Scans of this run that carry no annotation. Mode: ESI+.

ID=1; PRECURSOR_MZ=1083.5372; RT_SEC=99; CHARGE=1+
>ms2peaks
(122.9241,31%);
(134.1035,4%);
(158.8855,4%);
(190.9117,6%);
(192.9981,11%);
(206.8854,29%);
(208.8842,11%);
(208.9722,100%);
(210.9711,8%);
(274.8731,25%);
(276.8718,9%);
(276.9603,9%);
(290.8471,26%);
(292.8448,9%);
(292.9332,20%);
(298.9431,7%);
(314.9147,17%);
(330.8898,5%);
(360.9205,7%);
(398.8794,6%);
(400.9605,5%);
(466.8680,6%);
(635.7702,4%);
(695.4968,4%);
(745.6329,5%);
(1073.8760,5%)

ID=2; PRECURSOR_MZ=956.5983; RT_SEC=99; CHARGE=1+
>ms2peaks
(122.9240,17%);
(192.9980,8%);
(206.8853,21%);
(208.9722,100%);
(209.9756,5%);
(210.9703,14%);
(215.9525,4%);
(274.8733,8%);
(290.8472,11%);
(292.9328,17%);
(360.9178,5%);
(378.9827,7%);
(380.9787,5%);
(400.9621,5%);
(848.2172,4%)

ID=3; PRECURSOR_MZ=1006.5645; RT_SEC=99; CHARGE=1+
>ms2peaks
(119.0425,5%);
(122.9239,9%);
(188.0671,5%);
(190.9634,5%);
(192.9983,24%);
(208.9720,100%);
(210.9709,13%);
(212.8412,5%);
(292.9343,8%);
(358.6609,7%);
(363.0070,10%);
(378.0681,5%);
(378.9758,7%);
(384.9914,9%);
(400.9596,6%);
(507.3008,6%);
(522.8675,6%);
(607.0281,6%)

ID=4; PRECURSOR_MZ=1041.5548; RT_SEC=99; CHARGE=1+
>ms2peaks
(85.9461,4%);
(122.9242,10%);
(192.9985,15%);
(208.9722,100%);
(209.9764,6%);
(210.9703,11%);
(292.9348,9%);
(360.9202,4%);
(363.0102,5%);
(378.9829,8%);
(399.9243,4%);
(400.9649,9%);
(416.9388,5%)

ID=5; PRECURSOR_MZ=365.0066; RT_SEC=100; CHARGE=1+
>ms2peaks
(82.9359,4%);
(175.9715,7%);
(177.9697,8%);
(192.9607,6%);
(192.9983,96%);
(193.2055,4%);
(193.9439,14%);
(194.9966,81%);
(208.9740,6%);
(210.9704,100%);
(212.8427,6%);
(350.3716,4%)

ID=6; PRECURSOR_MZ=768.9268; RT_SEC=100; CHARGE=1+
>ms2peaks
(191.9458,1%);
(192.9985,43%);
(208.9725,100%);
(209.9750,1%);
(210.9707,8%);
(230.9541,4%);
(248.9657,1%);
(344.9987,11%);
(346.9958,1%);
(347.0344,5%);
(363.0082,11%);
(365.0090,1%);
(378.9809,2%);
(384.9903,9%);
(400.9639,4%)

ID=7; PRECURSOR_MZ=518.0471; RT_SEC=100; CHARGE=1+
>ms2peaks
(115.0183,5%);
(152.1425,5%);
(153.1960,5%);
(177.0237,13%);
(192.9983,100%);
(194.0026,7%);
(194.9967,78%);
(208.9720,39%);
(210.9703,58%);
(223.2632,5%);
(239.1579,5%);
(335.9866,6%);
(418.8794,5%);
(474.0294,5%)

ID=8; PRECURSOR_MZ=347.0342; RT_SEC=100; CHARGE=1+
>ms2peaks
(159.0140,3%);
(159.9976,5%);
(166.9878,1%);
(172.8362,1%);
(174.9879,2%);
(175.9719,5%);
(177.0244,30%);
(192.9984,100%);
(208.9722,2%);
(291.8417,1%)

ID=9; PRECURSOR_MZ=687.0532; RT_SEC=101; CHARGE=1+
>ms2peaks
(177.0245,5%);
(191.9456,2%);
(192.9985,100%);
(208.9724,92%);
(210.9707,11%);
(344.9989,5%);
(346.9955,2%);
(347.0349,8%);
(363.0082,4%);
(384.9904,1%)

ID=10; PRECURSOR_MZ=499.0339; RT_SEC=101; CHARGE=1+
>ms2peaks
(90.0922,3%);
(103.9442,3%);
(159.8945,3%);
(191.9454,4%);
(192.9982,100%);
(208.9721,52%);
(311.0125,8%);
(326.9864,7%);
(329.0238,87%);
(333.0508,3%);
(344.9975,73%);
(388.3285,3%);
(392.1474,3%)

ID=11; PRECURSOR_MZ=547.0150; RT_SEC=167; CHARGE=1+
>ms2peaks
(93.8651,4%);
(139.0015,5%);
(173.0023,5%);
(191.0134,6%);
(198.1930,5%);
(206.0705,4%);
(216.9920,30%);
(235.0026,25%);
(239.0130,19%);
(253.0114,5%);
(257.0233,12%);
(264.9921,13%);
(267.0074,23%);
(283.0028,34%);
(285.0199,6%);
(290.1037,4%);
(292.9880,11%);
(301.0130,18%);
(310.9977,78%);
(329.0087,43%);
(336.9770,37%);
(354.9874,87%);
(372.9981,100%);
(536.9793,4%)

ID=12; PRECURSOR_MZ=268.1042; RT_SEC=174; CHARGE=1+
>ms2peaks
(91.9672,5%);
(136.0613,100%);
(148.5151,11%);
(166.7248,5%);
(171.3678,6%);
(173.5110,16%)

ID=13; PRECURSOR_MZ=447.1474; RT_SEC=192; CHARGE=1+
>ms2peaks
(94.2557,4%);
(152.7505,3%);
(173.5012,5%);
(173.5144,5%);
(175.7031,4%);
(285.0747,11%);
(315.1058,13%);
(447.1472,100%)

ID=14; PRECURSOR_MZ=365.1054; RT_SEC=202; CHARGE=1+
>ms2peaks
(87.5389,3%);
(105.9867,4%);
(157.4424,5%);
(166.3122,4%);
(166.6710,4%);
(173.5089,20%);
(178.0493,33%);
(206.0444,100%)

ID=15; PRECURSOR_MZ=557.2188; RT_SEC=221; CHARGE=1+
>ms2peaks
(87.0548,16%);
(116.0333,4%);
(133.0602,100%);
(172.9579,3%)

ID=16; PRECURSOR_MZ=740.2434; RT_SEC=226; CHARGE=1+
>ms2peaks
(122.0266,15%);
(153.0542,33%);
(165.8151,5%);
(195.0647,100%);
(215.9341,5%)

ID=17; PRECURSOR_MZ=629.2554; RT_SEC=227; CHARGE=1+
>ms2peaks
(96.8711,1%);
(132.0803,1%);
(144.0804,1%);
(146.0597,8%);
(159.0916,3%);
(188.0704,100%);
(205.0971,12%)

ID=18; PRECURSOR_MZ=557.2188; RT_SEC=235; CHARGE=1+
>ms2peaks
(87.0548,16%);
(100.4496,5%);
(133.0603,100%);
(173.5110,42%);
(224.3808,4%);
(303.0814,6%)

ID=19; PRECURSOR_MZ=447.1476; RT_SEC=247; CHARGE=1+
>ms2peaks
(93.9402,4%);
(285.0770,22%);
(315.1071,8%);
(337.3878,4%);
(411.1096,4%);
(417.9269,6%);
(447.1495,100%)

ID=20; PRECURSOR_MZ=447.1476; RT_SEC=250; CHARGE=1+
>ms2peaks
(264.0322,4%);
(285.0758,20%);
(315.1062,9%);
(447.1476,100%)

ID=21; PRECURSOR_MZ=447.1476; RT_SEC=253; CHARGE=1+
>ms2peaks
(285.0755,27%);
(315.1052,7%);
(325.0431,4%);
(420.7950,5%);
(447.1475,100%)

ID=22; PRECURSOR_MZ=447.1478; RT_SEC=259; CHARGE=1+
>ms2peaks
(165.9752,4%);
(285.0758,21%);
(315.1045,12%);
(343.9764,4%);
(447.1475,100%)

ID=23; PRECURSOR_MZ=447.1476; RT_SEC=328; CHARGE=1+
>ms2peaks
(90.3692,3%);
(124.5486,3%);
(142.7859,3%);
(173.5087,26%);
(192.7188,3%);
(285.0747,24%);
(315.1041,9%);
(447.1466,100%)

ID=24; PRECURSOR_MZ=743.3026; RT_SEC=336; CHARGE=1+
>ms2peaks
(84.0006,3%);
(146.0597,10%);
(151.1759,3%);
(188.0704,100%);
(192.1010,2%);
(205.0970,11%);
(314.6738,3%);
(434.5024,3%);
(545.6302,3%);
(614.3013,3%)

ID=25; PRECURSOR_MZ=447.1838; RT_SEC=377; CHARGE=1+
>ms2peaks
(285.0751,100%);
(293.9662,5%);
(301.1255,21%);
(388.0217,5%);
(447.1835,63%)

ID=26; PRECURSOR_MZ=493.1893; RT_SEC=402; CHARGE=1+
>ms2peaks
(151.9523,4%);
(215.2726,3%);
(235.1681,3%);
(241.1725,3%);
(294.1555,4%);
(313.0710,11%);
(361.1443,6%);
(404.4116,4%);
(426.8211,3%);
(493.1885,100%)

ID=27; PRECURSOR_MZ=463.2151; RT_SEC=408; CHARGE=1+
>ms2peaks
(94.3991,5%);
(119.4776,5%);
(173.5067,31%);
(317.1552,12%);
(437.0934,5%);
(463.2147,100%)

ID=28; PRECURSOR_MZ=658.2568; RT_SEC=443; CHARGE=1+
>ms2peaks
(127.0389,4%);
(136.0612,20%);
(168.9315,3%);
(202.1082,25%);
(220.1191,100%);
(352.1630,5%);
(526.2155,14%)

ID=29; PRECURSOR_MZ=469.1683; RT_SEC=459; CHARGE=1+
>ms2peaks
(110.0369,3%);
(113.0206,5%);
(185.0422,12%);
(201.0372,8%);
(202.0447,5%);
(203.0513,6%);
(232.0705,100%);
(243.0835,4%);
(259.0787,22%);
(271.1245,3%);
(275.0898,12%);
(319.1069,3%);
(438.1504,28%);
(439.1596,14%);
(469.1693,94%)

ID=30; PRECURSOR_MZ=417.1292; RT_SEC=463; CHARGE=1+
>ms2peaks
(86.0964,4%);
(138.9572,5%);
(162.1046,4%);
(189.1824,4%);
(215.2274,5%);
(255.0652,37%);
(285.0754,100%);
(297.9421,5%);
(352.0394,3%)

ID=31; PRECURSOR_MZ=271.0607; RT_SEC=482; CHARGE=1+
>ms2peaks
(94.9076,4%);
(147.1069,5%);
(179.7895,6%);
(182.0393,6%);
(271.0597,100%)

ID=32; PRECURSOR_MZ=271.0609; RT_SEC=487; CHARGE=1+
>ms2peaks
(88.0295,4%);
(101.8766,4%);
(181.0310,14%);
(239.8167,4%);
(271.0601,100%)

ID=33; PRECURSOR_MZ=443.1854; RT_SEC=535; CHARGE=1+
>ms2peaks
(102.0365,8%);
(107.9688,6%);
(123.0435,25%);
(131.0633,19%);
(132.0476,6%);
(149.0737,100%);
(165.0541,17%);
(261.1265,53%);
(321.1106,6%);
(323.0909,10%)

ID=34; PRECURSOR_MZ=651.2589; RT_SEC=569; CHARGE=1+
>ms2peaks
(137.0591,100%);
(151.0746,12%);
(161.0594,9%);
(163.0748,13%);
(175.0745,6%);
(177.0542,7%);
(187.0746,8%);
(199.0744,11%);
(213.0908,7%);
(225.0903,12%);
(227.1056,8%);
(237.0910,8%);
(253.0851,10%);
(265.0853,7%);
(285.1117,13%);
(297.1119,21%);
(309.1111,9%);
(317.1169,7%);
(323.1283,6%);
(329.1158,7%);
(335.1269,8%);
(349.1431,9%);
(361.1433,14%);
(443.1500,9%);
(481.1654,6%);
(483.1786,7%);
(578.1934,42%);
(605.2178,14%)

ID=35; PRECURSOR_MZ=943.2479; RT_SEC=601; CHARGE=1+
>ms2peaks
(153.0181,100%);
(177.0181,9%);
(177.0535,2%);
(179.0339,11%);
(191.0338,18%);
(195.0290,12%);
(219.0293,22%);
(249.0397,6%);
(261.0398,12%);
(279.0512,7%);
(297.0626,6%);
(299.0931,2%);
(315.0876,3%);
(341.1034,23%);
(341.1443,2%);
(367.0821,5%);
(449.1237,3%);
(493.1150,8%);
(517.1158,7%);
(559.1212,2%);
(601.1380,29%);
(625.1382,2%);
(643.1489,2%);
(667.1473,2%);
(679.1478,4%);
(709.1619,2%);
(727.1780,2%);
(926.7879,2%)

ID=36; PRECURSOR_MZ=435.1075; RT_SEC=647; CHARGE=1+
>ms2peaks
(241.0484,14%);
(270.0517,10%);
(273.1452,4%);
(282.0515,16%);
(403.0815,9%);
(420.0861,3%);
(435.1067,100%)

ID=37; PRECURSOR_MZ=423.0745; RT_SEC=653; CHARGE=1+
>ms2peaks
(95.9053,6%);
(136.9247,6%);
(142.0033,6%);
(153.0177,100%);
(171.0295,6%);
(179.0337,6%);
(257.1399,7%);
(406.8454,6%)

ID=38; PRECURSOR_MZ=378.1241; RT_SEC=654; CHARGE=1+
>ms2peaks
(87.4039,2%);
(95.9499,2%);
(120.3798,2%);
(123.6260,1%);
(157.5952,2%);
(173.5117,11%);
(360.1119,12%);
(378.1231,100%)

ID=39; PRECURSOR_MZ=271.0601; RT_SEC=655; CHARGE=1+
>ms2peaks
(88.9607,3%);
(135.0305,3%);
(147.5064,3%);
(154.4895,3%);
(173.4978,12%);
(173.5172,18%);
(179.4418,3%);
(271.0598,100%)

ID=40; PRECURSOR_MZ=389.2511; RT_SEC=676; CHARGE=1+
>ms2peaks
(87.0620,5%);
(96.6575,5%);
(173.4997,12%);
(173.5181,12%);
(389.2507,100%)

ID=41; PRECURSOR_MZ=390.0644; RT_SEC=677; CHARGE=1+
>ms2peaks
(153.0177,100%);
(196.0423,17%);
(242.9674,6%);
(348.0518,6%)

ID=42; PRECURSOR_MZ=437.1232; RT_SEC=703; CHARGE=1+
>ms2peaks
(137.0230,12%);
(269.0804,5%);
(301.1070,100%);
(382.8152,4%)

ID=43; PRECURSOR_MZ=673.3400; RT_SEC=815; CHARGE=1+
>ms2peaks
(101.1508,7%);
(142.4732,5%);
(148.2695,5%);
(148.5111,9%);
(148.5222,10%);
(173.5014,10%);
(173.5171,9%);
(227.3806,6%);
(265.4165,5%);
(511.2887,44%);
(558.6790,6%);
(673.3402,100%)

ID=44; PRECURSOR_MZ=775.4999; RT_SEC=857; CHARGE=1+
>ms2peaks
(174.8250,1%);
(398.2411,45%);
(399.2444,100%);
(399.3051,3%);
(400.2471,94%);
(400.3096,3%);
(400.7179,10%);
(401.1641,2%);
(401.2493,41%);
(497.8093,1%)

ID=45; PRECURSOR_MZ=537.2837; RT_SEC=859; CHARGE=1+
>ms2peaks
(84.1183,3%);
(281.2952,17%);
(282.2790,100%);
(299.3063,7%);
(313.2745,6%);
(446.9922,4%)

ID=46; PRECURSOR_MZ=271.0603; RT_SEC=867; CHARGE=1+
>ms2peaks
(85.4521,5%);
(111.5636,5%);
(173.4995,21%);
(173.5190,19%);
(271.0597,100%)

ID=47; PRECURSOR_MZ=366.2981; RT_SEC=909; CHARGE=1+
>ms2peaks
(95.0851,7%);
(145.3642,6%);
(164.6680,6%);
(173.5015,22%);
(173.5198,13%);
(181.2423,6%);
(196.4467,6%);
(200.6091,6%);
(201.8916,6%);
(366.2979,100%)

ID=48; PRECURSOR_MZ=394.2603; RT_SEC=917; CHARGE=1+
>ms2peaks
(102.0911,5%);
(174.1083,2%);
(207.1127,27%);
(208.1158,39%);
(209.1183,31%);
(215.1547,2%);
(224.1391,18%);
(225.1422,26%);
(226.1448,21%);
(290.1863,2%);
(291.1881,6%);
(292.1920,10%);
(308.1969,13%);
(309.1995,52%);
(310.2024,100%);
(319.1817,3%);
(320.1878,3%);
(374.2448,5%);
(376.2497,84%);
(376.3049,4%);
(377.2621,6%)

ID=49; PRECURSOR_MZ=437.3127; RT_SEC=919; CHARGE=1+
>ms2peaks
(207.1127,17%);
(224.1392,9%);
(290.1860,3%);
(291.1706,1%);
(308.1968,100%);
(374.2438,41%);
(392.2542,6%)

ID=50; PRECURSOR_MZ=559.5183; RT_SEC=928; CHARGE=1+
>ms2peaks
(123.1173,8%);
(329.3185,5%);
(486.4319,18%);
(559.5203,100%)

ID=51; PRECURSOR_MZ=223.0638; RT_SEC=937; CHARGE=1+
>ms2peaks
(105.0058,92%);
(144.9954,98%);
(152.8276,89%);
(176.8041,100%)

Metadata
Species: Sorghum bicolor
Acquired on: Orbitrap Fusion
Method: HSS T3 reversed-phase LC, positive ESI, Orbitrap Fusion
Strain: accession PI29
Material: root
Data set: Sorghum Root Metabolomics
Keywords: Sorghum, root, plant
